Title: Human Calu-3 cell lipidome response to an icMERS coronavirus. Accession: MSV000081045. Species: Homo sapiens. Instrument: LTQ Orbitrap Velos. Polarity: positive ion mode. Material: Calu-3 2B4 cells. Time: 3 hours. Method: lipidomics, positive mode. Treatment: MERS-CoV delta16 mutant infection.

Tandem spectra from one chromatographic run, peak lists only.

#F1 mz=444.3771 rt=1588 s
m/z = 176.902,311.312,427.397,426.368,365.400,384.314,325.263,371.326,386.390,429.250,370.182,398.365,367.392,402.495,360.241,417.422,323.256,359.228,311.972,388.163,399.757,418.207,318.342,315.091,313.263,326.705,389.263,304.343
relative abundance = 100,93,67,51,34,25,15,12,12,12,12,11,10,10,9,9,8,8,7,7,7,7,7,7,6,6,5,5

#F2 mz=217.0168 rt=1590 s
m/z = 157.072,199.098,173.096,175.147,155.027,158.049,176.071,115.080,147.115,200.172,114.131,129.043,189.138,111.056,215.095,119.024,163.091,123.074,132.990
relative abundance = 100,72,59,38,34,18,13,11,11,8,7,7,7,6,5,5,5,5,4

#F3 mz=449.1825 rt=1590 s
m/z = 294.315,295.318
relative abundance = 100,28

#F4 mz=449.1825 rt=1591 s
m/z = 294.309,242.971,295.313,417.168,146.945,393.109,431.448
relative abundance = 100,75,36,21,6,6,6

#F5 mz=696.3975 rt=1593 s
m/z = 227.118,678.440,171.051,679.470,377.265,640.369,199.089,422.268,463.261,490.373,321.150,504.269,638.518,492.338,191.077,611.173,506.354,584.346,491.267,359.347,462.389,431.317
relative abundance = 100,55,46,37,25,18,17,17,14,14,11,11,7,7,7,6,6,6,5,5,4,4

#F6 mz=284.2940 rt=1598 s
m/z = 267.224,266.213,249.218,248.212,247.217
relative abundance = 100,66,49,34,7

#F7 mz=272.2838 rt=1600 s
m/z = 255.199,212.229,230.224,213.124,118.148,128.958,172.107,125.027,216.110,122.100,240.233,250.271,199.071,226.142,176.188,227.241,145.029,124.011,236.158,157.183,155.182
relative abundance = 100,29,26,16,12,10,10,10,10,9,8,7,7,6,6,6,6,5,5,5,5

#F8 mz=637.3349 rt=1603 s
m/z = 637.340,353.186,581.284,525.224,581.208,165.031,297.124,525.157,241.062,393.086
relative abundance = 100,99,90,23,15,14,12,9,7,6

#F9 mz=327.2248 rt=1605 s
m/z = 309.334,251.007,267.117,291.300,271.331,255.240,281.313,282.320
relative abundance = 100,35,14,9,6,6,5,4

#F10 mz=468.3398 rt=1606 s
m/z = 296.321,294.315,314.332,295.318,450.323,468.334,312.325,313.329,394.297,393.294
relative abundance = 100,59,44,43,32,28,20,17,16,5

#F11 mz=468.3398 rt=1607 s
m/z = 450.320,449.332,314.314,313.307,425.322,312.314
relative abundance = 100,48,13,12,7,6

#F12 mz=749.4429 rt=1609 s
m/z = 696.588,731.524,661.718,714.482,488.529,698.542,510.437,651.673,690.865,664.566,630.421,732.758,713.335,658.414,665.300,689.489,579.254,686.494,539.942,704.943,687.589,691.574,511.349,701.693,625.481,668.367,409.270,564.803
relative abundance = 100,32,28,27,23,22,20,20,18,16,14,14,13,13,12,12,11,11,11,10,9,9,9,8,8,8,8,8

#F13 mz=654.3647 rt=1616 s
m/z = 637.404,636.683,569.365,593.350,511.322,596.606
relative abundance = 100,21,8,6,5,4

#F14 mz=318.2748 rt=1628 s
m/z = 318.271,300.277,301.156,228.906,113.126,192.159,258.124,157.055,272.226,230.081,149.966,259.142,260.220,149.011,290.326,177.102,240.727,257.026,165.062,127.093,236.261,181.072,194.112,182.023,243.309,133.070,169.113,189.245
relative abundance = 100,18,10,3,2,2,2,2,2,1,1,1,1,1,1,1,1,1,1,1,1,1,1,1,1,1,1,1

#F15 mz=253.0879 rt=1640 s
m/z = 235.135,195.013,210.996,193.004,236.185,217.219,196.085,207.215,174.952,123.063,153.100,137.084,109.018,197.056,178.201,165.190,139.042,177.078,169.064
relative abundance = 100,83,56,30,17,14,14,8,8,8,8,6,6,6,5,5,4,4,4

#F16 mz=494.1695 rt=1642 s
m/z = 476.385,475.401,477.408,449.444,434.349,431.318,340.331,433.508,255.272,474.771,451.138,402.248,485.898,407.176,436.408,412.345,409.036
relative abundance = 100,69,18,16,13,11,10,8,7,7,7,6,6,4,4,4,4

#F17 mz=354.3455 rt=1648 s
m/z = 103.081,336.350,337.252,175.040,266.974,269.010,294.266,222.208,301.369,282.267,309.723,123.122,312.289
relative abundance = 100,70,66,57,21,7,7,5,5,5,5,5,5

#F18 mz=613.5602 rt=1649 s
m/z = 596.498,595.485,502.566,555.420,597.521,553.475,539.580,357.149,484.282,358.179
relative abundance = 100,20,10,8,8,7,5,5,5,5

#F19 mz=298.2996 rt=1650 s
m/z = 281.255,263.257,280.230,261.258,262.253
relative abundance = 100,53,12,6,5

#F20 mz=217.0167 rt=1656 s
m/z = 157.086,199.064,155.046,173.046,176.032,161.060,115.051,157.997,129.043,159.115
relative abundance = 100,74,70,62,17,12,9,8,7,6

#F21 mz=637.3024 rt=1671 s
m/z = 581.240,637.302,525.177,393.085,337.022,469.115
relative abundance = 100,67,40,21,10,5

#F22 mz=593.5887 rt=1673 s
m/z = 585.074,298.279,458.931,296.191,297.253,575.511,510.452,576.601
relative abundance = 100,19,11,9,9,8,6,5

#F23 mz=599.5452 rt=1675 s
m/z = 581.500,582.506,591.044,541.371,539.560,542.268,514.199,555.808,543.221,583.450,515.185,499.491,460.354,563.502,405.290,584.473,316.248,413.480,481.362,557.522,322.401,467.349,494.406,479.520,443.407,484.060,415.430,526.411
relative abundance = 100,93,60,43,40,30,30,29,29,29,28,19,17,16,15,14,14,14,14,14,13,13,12,12,12,12,11,11

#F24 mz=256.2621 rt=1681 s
m/z = 239.161,238.168,221.201,220.168,88.082,102.071,114.080,196.200,200.220,171.964,144.173,197.137,140.142,111.013,174.146,186.213,149.037,182.175,151.156,203.205,214.145,170.113,112.082,198.074
relative abundance = 100,69,47,22,19,15,12,11,11,9,8,7,7,6,6,5,5,5,5,5,5,4,4,4

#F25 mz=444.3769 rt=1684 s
m/z = 426.375,427.345,384.335,311.380,429.101,340.963,386.290,357.169,310.375,381.334,325.401,360.024,385.368,435.482,409.443,408.265,388.316,371.328,370.247,359.268,402.360,398.400,193.185,177.051,362.287,224.274,328.168,304.160
relative abundance = 100,53,33,19,15,15,14,9,9,9,9,8,8,7,7,7,7,7,6,6,6,6,5,5,5,5,5,5

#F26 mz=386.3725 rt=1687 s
m/z = 368.387,325.329,128.953,306.077,182.878,256.163,253.880
relative abundance = 100,23,19,9,8,8,8

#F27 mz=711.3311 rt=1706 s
m/z = 653.344,369.153,693.696,219.139,627.058,651.521,692.762,626.069,613.654,654.296,655.344,447.269,694.750
relative abundance = 100,13,13,8,7,7,6,6,6,5,5,5,4

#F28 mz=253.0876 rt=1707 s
m/z = 235.190,195.042,211.050,59.035,192.954,196.173,236.224,217.155,207.151,151.080,169.024,138.086,197.094,178.050
relative abundance = 100,98,49,42,31,18,12,12,7,6,5,5,4,4

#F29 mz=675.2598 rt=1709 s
m/z = 407.164,408.140
relative abundance = 100,10

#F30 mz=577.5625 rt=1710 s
m/z = 296.236,282.225,560.513,559.416,568.831,265.240,517.596,247.283,270.288,519.316,561.444,279.261
relative abundance = 100,97,19,16,8,7,7,5,5,4,4,4

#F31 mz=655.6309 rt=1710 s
m/z = 599.219,543.156,598.221,542.159,411.062
relative abundance = 100,32,14,10,4

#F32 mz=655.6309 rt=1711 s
m/z = 599.265,598.332,600.264,543.170
relative abundance = 100,15,15,11

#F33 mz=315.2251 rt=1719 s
m/z = 297.261,116.976,298.220,241.206,296.329,255.117,187.192,273.199,274.097,185.096,257.072,306.862,269.173,169.021,279.189,259.156,243.237,203.131,231.094,124.940,270.697,148.965,146.071
relative abundance = 100,33,17,14,12,10,9,9,9,8,8,7,7,7,6,6,6,6,5,5,5,4,4

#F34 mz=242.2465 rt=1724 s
m/z = 224.176,225.132,206.234,184.198,183.055,102.085,201.050,200.157,182.071,180.917,207.136,187.072,142.114,137.014,168.117,157.103,88.125,141.099,197.232,215.088,169.154,136.172,124.041,159.162,156.106,154.111,109.110,205.253
relative abundance = 100,65,23,21,20,19,17,14,13,10,9,9,8,7,7,7,7,7,6,6,5,5,5,5,5,4,4,4

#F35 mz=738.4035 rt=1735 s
m/z = 548.337,549.397,720.537,213.073,532.317
relative abundance = 100,19,7,5,5

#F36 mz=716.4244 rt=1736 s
m/z = 410.192,207.116,660.359,548.358,604.391,699.628,698.521,547.646,508.374,191.186,546.438,184.128,285.236
relative abundance = 100,62,35,28,13,13,11,11,10,9,6,6,5

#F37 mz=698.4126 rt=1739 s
m/z = 642.369,508.323,452.265,586.330,191.037,283.282,681.554
relative abundance = 100,32,25,10,7,5,4

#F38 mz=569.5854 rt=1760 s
m/z = 285.297,286.300,284.294,128.953,164.919
relative abundance = 100,53,52,6,4

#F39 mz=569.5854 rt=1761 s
m/z = 285.277,286.257,284.284
relative abundance = 100,57,53

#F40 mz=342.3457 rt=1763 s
m/z = 324.325,282.315,300.325,325.984,128.954
relative abundance = 100,81,9,7,5

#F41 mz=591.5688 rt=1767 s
m/z = 307.251,308.242,306.203,574.453,573.436,531.423,507.060,532.244,475.781,555.581,295.025,533.431,509.137,506.345,582.975,510.302,547.340,284.300,575.518,251.201,545.506,518.458,556.618,503.493
relative abundance = 100,72,67,45,37,25,10,9,7,7,7,7,6,6,6,6,6,5,5,5,5,5,4,4

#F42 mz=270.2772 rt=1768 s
m/z = 253.166,252.144,235.142,206.893,234.199,184.957,130.060,213.909,210.046,192.219,87.980,199.153,158.113,197.090,228.142,96.987,124.046,212.247,138.062,113.031,165.090,233.259,200.145,140.175,125.133,188.141,168.049
relative abundance = 100,94,28,27,14,13,11,11,11,10,9,9,8,7,7,6,6,6,6,6,5,5,5,5,5,4,4

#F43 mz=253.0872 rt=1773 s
m/z = 235.192,211.009,195.026,193.084,196.145,236.300,217.200,178.225,169.013,207.222,141.122,211.848,209.244,137.112,199.047,179.229
relative abundance = 100,71,69,34,32,21,9,7,7,7,6,5,5,4,4,4

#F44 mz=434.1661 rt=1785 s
m/z = 385.116,237.042,417.253,416.482,415.358,322.986
relative abundance = 100,41,28,27,9,8

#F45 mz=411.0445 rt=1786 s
m/z = 216.987,393.374,392.681,350.374,339.398
relative abundance = 100,11,6,5,4

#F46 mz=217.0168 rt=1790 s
m/z = 156.999,199.046,172.984,155.047,175.980,158.044,175.068,110.961,128.973,147.100,133.028,171.128,161.108
relative abundance = 100,78,53,48,14,10,10,10,7,6,5,5,4

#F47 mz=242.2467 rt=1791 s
m/z = 225.144,224.240,182.172,200.082,182.960,128.085,200.976,206.162,187.078,102.099,186.119,109.088,184.214,147.011,196.127,130.092,97.056,161.173,70.001,86.001,191.190,82.084,211.974,153.189,184.970,115.113,207.955
relative abundance = 100,78,65,31,22,21,13,12,11,11,11,9,9,8,8,7,7,7,6,6,6,6,6,5,5,5,4

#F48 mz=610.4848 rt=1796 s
m/z = 593.541,311.320,355.102,592.671,356.183
relative abundance = 100,25,25,10,6

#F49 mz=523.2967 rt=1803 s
m/z = 401.204,325.136,116.951,221.007,193.009,309.124,505.359
relative abundance = 100,47,18,13,11,9,7

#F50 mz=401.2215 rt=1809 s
m/z = 345.159,383.377,346.158,384.313,365.347,311.293
relative abundance = 100,22,11,8,6,6

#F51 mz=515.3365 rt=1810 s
m/z = 459.345,497.492,441.419,457.437,498.405,430.266,496.818,506.651,472.349,417.513,468.466,432.995,455.422,312.179,431.026,321.170,473.251,443.471,471.263,399.479,311.335
relative abundance = 100,65,25,15,14,11,11,10,9,8,8,7,6,6,6,6,5,5,4,4,4
